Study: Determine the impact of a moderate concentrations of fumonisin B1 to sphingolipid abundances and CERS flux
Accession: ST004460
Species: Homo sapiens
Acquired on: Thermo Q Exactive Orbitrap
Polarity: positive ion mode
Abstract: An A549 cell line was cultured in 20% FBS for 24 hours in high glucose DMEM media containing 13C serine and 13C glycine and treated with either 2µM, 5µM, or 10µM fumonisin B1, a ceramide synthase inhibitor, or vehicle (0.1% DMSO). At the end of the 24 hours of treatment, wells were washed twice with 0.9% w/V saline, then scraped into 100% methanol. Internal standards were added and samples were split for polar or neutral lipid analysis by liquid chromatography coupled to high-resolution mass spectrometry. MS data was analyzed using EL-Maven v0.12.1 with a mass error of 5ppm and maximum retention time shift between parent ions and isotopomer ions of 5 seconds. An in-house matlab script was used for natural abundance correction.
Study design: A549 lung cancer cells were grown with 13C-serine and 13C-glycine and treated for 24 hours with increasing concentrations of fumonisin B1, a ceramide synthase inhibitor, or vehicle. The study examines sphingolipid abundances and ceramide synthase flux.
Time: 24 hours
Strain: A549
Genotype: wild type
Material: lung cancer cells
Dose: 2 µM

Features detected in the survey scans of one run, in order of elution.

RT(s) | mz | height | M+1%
278 | 383.147 | 1.7e5 | -
278 | 448.291 | 1.7e5 | -
278 | 367.173 | 4.4e5 | 16
278 | 441.210 | 2.3e5 | 21
278 | 410.239 | 1.5e5 | -
279 | 615.405 | 9.6e5 | 33
280 | 255.196 | 4.2e5 | 16
280 | 237.185 | 2.4e5 | 15
280 | 282.204 | 1.5e5 | -
281 | 490.301 | 2.5e5 | -
281 | 228.196 | 2.3e5 | -
282 | 271.154 | 1.5e5 | -
282 | 257.175 | 1.7e5 | -
284 | 341.232 | 4.0e5 | 18
285 | 452.249 | 1.1e6 | 17
285 | 325.201 | 3.0e5 | 16
285 | 358.259 | 2.3e5 | -
285 | 430.244 | 1.9e5 | -
285 | 369.227 | 1.8e5 | -
285 | 457.205 | 1.5e5 | -
286 | 341.157 | 3.2e5 | 18
286 | 434.275 | 3.0e5 | -
286 | 378.249 | 2.9e5 | 16
286 | 304.212 | 2.9e5 | 16
286 | 336.202 | 1.2e6 | 14
287 | 329.175 | 7.5e5 | 21
287 | 315.159 | 2.1e5 | -
287 | 450.270 | 4.4e5 | 21
287 | 390.249 | 3.9e5 | -
287 | 446.275 | 1.6e5 | -
287 | 346.259 | 1.6e5 | -
287 | 472.291 | 1.4e5 | 28
288 | 502.193 | 1.4e5 | -
288 | 392.228 | 3.4e5 | -
288 | 329.196 | 2.3e5 | -
289 | 304.176 | 1.7e5 | -
290 | 334.222 | 2.3e5 | -
291 | 432.259 | 5.9e5 | 18
292 | 343.188 | 1.4e5 | -
293 | 376.260 | 7.8e5 | 19
293 | 398.242 | 1.8e5 | -
293 | 239.201 | 1.4e5 | -
294 | 279.193 | 3.9e5 | 14
294 | 257.211 | 3.3e5 | -
294 | 313.198 | 2.6e5 | -
294 | 299.258 | 1.6e5 | -
294 | 559.375 | 1.5e5 | 36
294 | 464.286 | 1.5e5 | -
295 | 460.291 | 2.9e5 | 23
295 | 365.230 | 1.5e5 | -
295 | 343.248 | 1.9e5 | -
297 | 383.168 | 1.0e6 | 17
297 | 357.225 | 5.9e5 | 18
297 | 537.362 | 4.5e5 | 55
297 | 225.149 | 2.9e5 | -
297 | 517.212 | 2.2e5 | -
297 | 388.269 | 1.7e5 | -
297 | 316.212 | 1.5e5 | -
298 | 493.335 | 9.6e5 | 58
298 | 401.251 | 8.2e5 | -
298 | 308.243 | 4.2e5 | -
298 | 320.207 | 3.9e5 | 15
298 | 360.238 | 3.5e5 | 20
298 | 534.327 | 2.3e5 | 33
298 | 352.269 | 1.6e6 | 17
298 | 515.349 | 8.2e5 | 43
298 | 399.142 | 3.5e5 | 19
298 | 335.243 | 2.4e5 | 22
298 | 472.326 | 2.3e5 | -
298 | 291.217 | 2.0e5 | -
299 | 471.322 | 1.4e6 | 46
299 | 516.209 | 8.2e5 | -
299 | 306.290 | 2.1e5 | -
299 | 449.309 | 1.7e6 | 12
299 | 428.299 | 3.0e5 | -
299 | 407.760 | 2.6e5 | -
300 | 451.787 | 1.5e5 | -
301 | 449.811 | 8.1e5 | 7
301 | 397.299 | 7.1e5 | -
301 | 385.747 | 3.2e5 | -
301 | 429.774 | 2.3e5 | -
301 | 446.281 | 1.9e5 | -
301 | 396.770 | 1.4e5 | 54
301 | 533.330 | 7.0e5 | 16
301 | 379.269 | 1.8e5 | -
302 | 748.506 | 6.9e5 | 12
302 | 374.756 | 2.3e5 | 47
302 | 593.330 | 2.0e5 | -
302 | 555.312 | 1.5e5 | 36
302 | 445.277 | 1.0e6 | -
302 | 489.304 | 9.7e5 | 16
302 | 361.256 | 6.3e5 | 34
302 | 665.408 | 3.1e5 | 34
302 | 363.734 | 3.0e5 | -
302 | 434.239 | 2.9e5 | 20
302 | 549.304 | 2.5e5 | 30
302 | 461.251 | 2.1e5 | 21
302 | 271.190 | 1.9e5 | -
302 | 311.222 | 1.8e5 | -
302 | 345.191 | 1.8e5 | -
302 | 709.435 | 1.5e5 | 37
303 | 577.356 | 5.9e5 | 28
303 | 505.277 | 3.0e5 | -
303 | 386.254 | 1.8e5 | -
303 | 637.356 | 1.7e5 | 37
303 | 621.382 | 4.2e5 | -
303 | 402.285 | 1.5e5 | -
304 | 325.237 | 3.1e5 | 19
305 | 508.312 | 1.5e5 | -
306 | 318.228 | 1.4e5 | -
308 | 283.121 | 1.6e5 | -
309 | 224.063 | 3.1e5 | -
309 | 263.056 | 5.7e5 | -
309 | 269.175 | 1.9e5 | -
310 | 239.107 | 2.6e5 | -
310 | 327.008 | 1.8e5 | -
310 | 500.343 | 3.8e5 | 44
310 | 329.005 | 1.5e5 | -
311 | 330.264 | 4.0e5 | 21
311 | 550.323 | 2.9e5 | 25
311 | 416.301 | 2.0e5 | 20
311 | 227.201 | 1.7e5 | -
311 | 339.253 | 1.4e5 | -
311 | 313.237 | 9.1e5 | 17
311 | 335.219 | 2.1e5 | -
312 | 434.304 | 7.1e5 | 42
312 | 478.330 | 5.1e5 | 50
312 | 456.819 | 2.9e5 | 29
312 | 402.249 | 5.4e5 | 14
312 | 322.259 | 3.7e5 | -
312 | 305.232 | 1.7e5 | -
313 | 404.265 | 3.3e5 | -
313 | 476.286 | 6.4e5 | -
313 | 327.214 | 1.9e5 | -
314 | 366.285 | 1.2e6 | 19
314 | 718.496 | 7.1e5 | 35
314 | 456.317 | 5.9e5 | -
314 | 350.217 | 2.0e5 | -
314 | 674.469 | 1.2e6 | 29
314 | 390.278 | 8.7e5 | 45
315 | 630.443 | 1.7e6 | 30
315 | 412.291 | 9.5e5 | 40
315 | 371.241 | 4.5e5 | 17
315 | 406.244 | 3.9e5 | 15
315 | 359.164 | 3.4e5 | 23
315 | 327.253 | 3.1e5 | 20
315 | 547.346 | 2.9e5 | -
315 | 368.264 | 2.4e5 | -
315 | 591.372 | 2.1e5 | -
315 | 349.259 | 1.9e5 | -
315 | 635.398 | 1.5e5 | 29
315 | 477.290 | 1.4e5 | -
315 | 349.235 | 1.4e5 | -
315 | 415.267 | 5.0e5 | -
315 | 459.293 | 4.9e5 | 13
315 | 315.217 | 2.0e5 | -
317 | 503.320 | 3.5e5 | 18
317 | 566.318 | 1.4e5 | -
318 | 552.385 | 2.6e5 | 53
321 | 530.372 | 7.6e5 | 55
321 | 341.269 | 1.6e5 | -
321 | 508.359 | 1.9e6 | 52
322 | 295.227 | 2.7e5 | 16
325 | 285.242 | 2.1e5 | 19
325 | 455.819 | 1.4e5 | 41
325 | 433.806 | 2.2e5 | 38
326 | 332.243 | 2.0e5 | 15
327 | 337.177 | 2.7e5 | 25
327 | 398.293 | 1.6e6 | 42
327 | 277.180 | 4.6e5 | 18
327 | 271.227 | 3.6e5 | -
327 | 221.117 | 3.0e5 | 16
327 | 411.793 | 2.4e5 | -
327 | 294.207 | 2.3e5 | -
327 | 418.280 | 2.1e5 | -
327 | 293.208 | 1.7e5 | -
328 | 492.281 | 6.5e5 | 21
329 | 389.780 | 2.4e5 | -
329 | 255.232 | 2.1e5 | -
331 | 359.164 | 4.5e5 | 30
331 | 381.146 | 1.9e5 | 25
331 | 400.306 | 2.4e5 | -
331 | 341.154 | 2.0e5 | 23
332 | 690.501 | 1.8e6 | 33
332 | 376.280 | 4.5e5 | 42
332 | 383.279 | 2.6e5 | -
332 | 329.232 | 1.4e5 | -
332 | 646.475 | 1.7e6 | 30
332 | 297.243 | 9.5e5 | 19
332 | 325.201 | 5.5e5 | 20
332 | 313.180 | 1.5e5 | -
332 | 314.269 | 1.5e5 | -
332 | 330.206 | 1.4e5 | -
333 | 279.232 | 2.0e5 | 19
334 | 515.367 | 3.0e5 | 57
334 | 602.448 | 1.9e6 | 32
335 | 524.164 | 1.6e5 | -
335 | 493.354 | 8.7e5 | 49
336 | 299.222 | 2.8e5 | 18
337 | 471.341 | 1.7e6 | 49
